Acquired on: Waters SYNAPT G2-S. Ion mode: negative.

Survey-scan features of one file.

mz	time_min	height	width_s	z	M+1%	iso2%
180.085	16.57	2.8e2	32	-	-	-
323.155	16.57	2.6e2	52	-	-	-
257.177	16.57	2.6e2	44	-	-	-
461.139	16.63	2.8e2	113	-	-	-
270.989	16.63	2.6e2	43	-	-	-
146.994	16.68	2.9e2	168	-	-	-
937.553	16.68	2.8e2	108	-	-	-
772.428	16.68	2.8e2	47	-	-	-
243.163	16.68	2.6e2	55	-	-	-
265.110	16.68	2.5e2	41	-	-	-
363.211	16.68	2.4e2	32	-	-	-
249.979	16.68	2.3e2	69	-	-	-
253.110	16.68	2.1e2	26	-	-	-
847.603	16.73	2.6e2	58	-	-	-
213.118	16.73	2.4e2	52	-	-	-
174.010	16.78	2.8e2	23	-	-	-
765.527	16.78	2.7e2	29	-	-	-
255.125	16.78	2.6e2	29	-	-	-
365.225	16.83	2.9e2	14	-	-	-
378.147	16.83	2.9e2	55	-	-	-
216.942	16.83	2.7e2	49	-	-	-
288.073	16.83	2.3e2	20	-	-	-
255.161	16.83	2.3e2	12	-	-	-
425.242	16.83	2.3e2	14	-	-	-
115.000	16.88	2.8e2	35	-	-	-
144.907	16.88	2.4e2	26	-	-	-
301.163	16.88	2.4e2	66	-	-	-
281.139	16.88	2.4e2	29	-	-	-
355.277	16.88	2.2e2	26	-	-	-
287.149	16.96	2.3e2	32	-	-	-
237.152	16.96	2.3e2	26	-	-	-
126.916	16.96	2.2e2	26	-	-	-
341.136	17.01	2.8e2	35	-	-	-
571.315	17.01	2.8e2	69	-	-	-
319.187	17.01	2.3e2	29	-	-	-
432.178	17.01	2.2e2	32	-	-	-
381.362	17.06	2.4e2	17	-	-	-
612.356	17.11	2.9e2	157	-	-	-
299.198	17.11	2.6e2	52	-	-	-
792.434	17.11	2.3e2	32	-	-	-
756.616	17.11	2.3e2	18	-	-	-
730.387	17.11	2.0e2	24	-	-	-
284.266	17.16	2.5e2	46	-	-	-
171.111	17.16	2.3e2	44	-	-	-
223.101	17.16	2.3e2	18	-	-	-
327.213	17.16	2.0e2	32	-	-	-
238.075	17.21	2.8e2	26	-	-	-
471.312	17.21	2.6e2	52	-	-	-
772.427	17.21	2.1e2	26	-	-	-
966.582	17.21	2.1e2	49	-	-	-
463.290	17.21	1.9e2	23	-	-	-
225.117	17.26	2.5e2	29	-	-	-
298.954	17.26	2.5e2	32	-	-	-
232.919	17.26	2.4e2	32	-	-	-
383.135	17.26	2.1e2	23	-	-	-
399.262	17.31	2.8e2	26	-	-	-
332.916	17.31	2.7e2	41	-	-	-
183.018	17.31	2.6e2	32	-	-	-
209.160	17.36	2.4e2	23	-	-	-
249.979	17.36	2.3e2	69	-	-	-
355.278	17.36	2.3e2	64	-	-	-
199.103	17.36	2.2e2	17	-	-	-
519.341	17.44	2.1e2	26	-	-	-
321.239	17.44	2.0e2	20	-	-	-
355.242	17.49	2.3e2	55	-	-	-
224.807	17.49	1.9e2	23	-	-	-
381.233	17.54	2.5e2	26	-	-	-
227.097	17.54	2.3e2	35	-	-	-
365.227	17.59	2.8e2	113	-	-	-
223.103	17.59	2.7e2	18	-	-	-
269.176	17.59	2.6e2	119	-	-	-
942.565	17.59	2.5e2	47	-	-	-
598.470	17.59	2.4e2	64	-	-	-
298.244	17.59	2.3e2	18	-	-	-
255.125	17.64	2.6e2	26	-	-	-
337.161	17.64	2.5e2	26	-	-	-
245.087	17.64	2.4e2	26	-	-	-
157.940	17.64	2.4e2	23	-	-	-
738.607	17.64	2.2e2	29	-	-	-
145.940	17.69	2.5e2	102	-	-	-
397.148	17.69	2.4e2	23	-	-	-
213.061	17.74	2.9e2	76	-	-	-
144.907	17.74	2.7e2	34	-	-	-
345.129	17.74	2.7e2	128	-	-	-
247.173	17.74	2.7e2	64	-	-	-
387.102	17.74	2.4e2	162	-	-	-
251.167	17.79	2.8e2	124	-	-	-
351.133	17.79	2.5e2	43	-	-	-
497.308	17.79	2.3e2	44	-	-	-
1078.896	17.84	2.9e2	17	-	-	-
807.575	17.84	2.6e2	17	-	-	-
336.222	17.84	2.5e2	29	-	-	-
479.135	17.84	2.3e2	64	-	-	-
569.269	17.84	2.3e2	23	-	-	-
209.160	17.84	2.2e2	23	-	-	-
208.992	17.92	2.5e2	29	-	-	-
221.136	17.92	2.4e2	43	-	-	-
1075.909	17.92	2.4e2	20	-	-	-
211.140	17.92	2.1e2	20	-	-	-
481.309	17.97	2.8e2	52	-	-	-
425.242	17.97	2.8e2	133	-	-	-
341.137	17.97	2.6e2	78	-	-	-
505.329	17.97	2.5e2	58	-	-	-
736.426	17.97	2.4e2	15	-	-	-
921.639	17.97	2.4e2	47	-	-	-
255.198	17.97	2.4e2	32	-	-	-
529.399	17.97	2.4e2	55	-	-	-
265.952	17.97	2.3e2	44	-	-	-
114.001	17.97	2.2e2	24	-	-	-
527.286	18.02	2.9e2	102	-	-	-
835.550	18.02	2.8e2	46	-	-	-
517.171	18.02	2.6e2	17	-	-	-
189.896	18.02	2.3e2	26	-	-	-
792.433	18.07	2.6e2	61	-	-	-
474.137	18.07	2.6e2	61	-	-	-
395.377	18.07	2.5e2	70	-	-	-
298.128	18.07	2.3e2	21	-	-	-
117.931	18.07	2.3e2	58	-	-	-
355.241	18.07	2.2e2	29	-	-	-
728.585	18.07	2.1e2	41	-	-	-
274.961	18.12	2.7e2	87	-	-	-
165.039	18.12	2.5e2	35	-	-	-
510.122	18.12	2.0e2	32	-	-	-
475.135	18.17	2.9e2	44	-	-	-
180.867	18.17	2.8e2	32	-	-	-
352.278	18.17	2.7e2	113	-	-	-
305.173	18.17	2.4e2	26	-	-	-
275.166	18.17	2.2e2	20	-	-	-
366.864	18.17	1.8e2	44	-	-	-
445.129	18.22	2.9e2	32	-	-	-
297.168	18.22	2.9e2	81	-	-	-
266.006	18.22	2.7e2	43	-	-	-
270.963	18.22	2.7e2	110	-	-	-
339.246	18.22	2.5e2	76	-	-	-
267.124	18.22	2.5e2	46	-	-	-
293.211	18.22	2.4e2	67	-	-	-
693.485	18.22	2.2e2	38	-	-	-
275.962	18.22	2.1e2	38	-	-	-
201.970	18.22	2.0e2	20	-	-	-
208.992	18.27	2.7e2	58	-	-	-
655.379	18.27	2.5e2	55	-	-	-
257.178	18.27	2.5e2	84	-	-	-
1104.945	18.27	2.3e2	24	-	-	-
354.195	18.27	2.2e2	29	-	-	-
261.038	18.32	2.5e2	69	-	-	-
363.212	18.32	2.4e2	84	-	-	-
516.307	18.32	2.2e2	29	-	-	-
281.139	18.40	2.9e2	142	-	-	-
179.044	18.40	2.6e2	44	-	-	-
272.231	18.40	2.4e2	37	-	-	-
653.458	18.40	2.2e2	26	-	-	-
662.786	18.40	1.9e2	23	-	-	-
171.075	18.45	2.8e2	32	-	-	-
283.227	18.45	2.4e2	64	-	-	-
253.110	18.45	2.4e2	29	-	-	-
288.073	18.50	2.9e2	70	-	-	-
210.083	18.50	2.6e2	113	-	-	-
571.315	18.50	2.6e2	67	-	-	-
356.906	18.50	2.6e2	41	-	-	-
255.161	18.50	2.2e2	32	-	-	-
299.185	18.50	2.2e2	35	-	-	-
453.375	18.50	2.0e2	43	-	-	-
251.018	18.61	2.8e2	142	-	-	-
224.133	18.61	2.7e2	133	-	-	-
475.142	18.61	2.4e2	23	-	-	-
411.333	18.61	2.4e2	29	-	-	-
146.996	18.61	2.4e2	26	-	-	-
286.145	18.61	2.3e2	15	-	-	-
299.221	18.61	2.2e2	29	-	-	-
471.312	18.61	2.2e2	55	-	-	-
323.103	18.61	1.8e2	18	-	-	-
234.155	18.66	2.5e2	61	-	-	-
209.088	18.66	2.5e2	96	-	-	-
209.161	18.66	2.4e2	29	-	-	-
265.181	18.66	2.2e2	23	-	-	-
327.213	18.66	2.1e2	18	-	-	-
951.599	18.66	1.8e2	18	-	-	-
612.275	18.71	2.8e2	52	-	-	-
227.076	18.71	2.4e2	35	-	-	-
429.270	18.71	2.3e2	44	-	-	-
298.127	18.71	2.3e2	29	-	-	-
220.970	18.71	2.1e2	29	-	-	-
241.049	18.71	2.1e2	38	-	-	-
570.310	18.71	2.0e2	23	-	-	-
135.905	18.71	1.9e2	35	-	-	-
738.608	18.76	2.9e2	32	-	-	-
395.304	18.76	2.9e2	174	-	-	-
411.370	18.76	2.8e2	46	-	-	-
187.141	18.76	2.7e2	44	-	-	-
298.154	18.81	2.8e2	72	-	-	-
383.134	18.81	2.6e2	52	-	-	-
754.602	18.81	2.6e2	41	-	-	-
319.223	18.81	2.4e2	44	-	-	-
258.053	18.81	2.3e2	49	-	-	-
641.588	18.81	2.3e2	52	-	-	-
479.224	18.81	2.2e2	17	-	-	-
167.044	18.81	1.8e2	58	-	-	-
479.136	18.89	2.9e2	46	-	-	-
469.264	18.89	2.3e2	23	-	-	-
117.931	18.89	2.2e2	55	-	-	-
